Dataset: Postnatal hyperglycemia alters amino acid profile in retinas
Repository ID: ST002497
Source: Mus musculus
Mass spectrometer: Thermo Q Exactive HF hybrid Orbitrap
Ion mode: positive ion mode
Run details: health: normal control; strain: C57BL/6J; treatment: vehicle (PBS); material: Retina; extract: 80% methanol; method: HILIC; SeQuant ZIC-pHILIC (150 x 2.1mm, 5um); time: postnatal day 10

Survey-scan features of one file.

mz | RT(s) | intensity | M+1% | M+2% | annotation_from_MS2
171.1490 | 10 | 1.1e6 | 6 | - |
144.9821 | 15 | 2.1e6 | - | - |
146.9802 | 15 | 9.8e5 | - | - |
114.0915 | 19 | 4.4e5 | 5 | - |
128.9536 | 93 | 1.2e6 | - | - |
102.1282 | 131 | 5.0e5 | - | - |
234.0769 | 135 | 1.0e6 | 6 | 4 |
836.5434 | 142 | 1.2e6 | 49 | 14 | C46H78NO10P [M+H]+
904.5911 | 142 | 7.2e5 | 51 | 23 |
566.5506 | 143 | 6.9e5 | 40 | 8 |
834.6005 | 145 | 6.0e6 | 49 | 15 | PC 40:6, C48H84NO8P [M+H]+
788.6164 | 145 | 3.4e6 | 47 | 13 | PC 36:1, C44H86NO8P [M+H]+
792.5538 | 145 | 2.4e6 | 48 | 12 | C45H79NO8P+
764.5224 | 145 | 1.2e6 | 47 | 10 |
878.5695 | 145 | 1.1e6 | 56 | 20 |
748.5278 | 145 | 7.7e5 | 47 | - |
768.5539 | 145 | 7.6e5 | 47 | 11 |
538.5193 | 145 | 6.0e5 | 41 | 7 |
734.5693 | 147 | 1.6e7 | 43 | 10 |
760.5849 | 147 | 1.6e7 | 46 | 12 | PC 34:1, C42H82NO8P [M+H]+
806.5692 | 147 | 6.5e6 | 47 | 17 | PC 38:6, C46H80NO8P [M+H]+
810.6007 | 147 | 3.7e6 | 50 | 13 | PC 38:4, C46H84NO8P [M+H]+
786.6009 | 147 | 1.7e6 | 48 | - |
832.5851 | 147 | 8.3e5 | 49 | - |
707.5417 | 149 | 1.7e6 | - | - |
371.3150 | 150 | 1.3e7 | 22 | 2 |
388.3415 | 150 | 1.2e7 | 21 | 2 |
732.5539 | 150 | 6.1e6 | 42 | - |
782.5694 | 150 | 3.6e6 | 46 | 19 |
758.5696 | 150 | 2.4e6 | 45 | - |
300.1984 | 152 | 5.0e5 | 41 | - |
706.5382 | 154 | 4.5e6 | - | - | PC 30:0, C38H76NO8P [M+H]+
338.3413 | 154 | 3.2e6 | 19 | 3 | C22H44NO+
704.5228 | 154 | 5.3e5 | 38 | - |
326.3050 | 154 | 4.8e5 | 23 | - |
730.5388 | 154 | 4.7e5 | 47 | - |
174.1277 | 156 | 1.8e6 | 10 | - | 2,2,4-Trimethyl-1,2-dihydroquinoline, C12H15N [M+H]+
376.2590 | 156 | 7.2e5 | 25 | - |
284.2944 | 156 | 4.7e5 | 18 | - |
393.2855 | 158 | 3.5e6 | 22 | 2 |
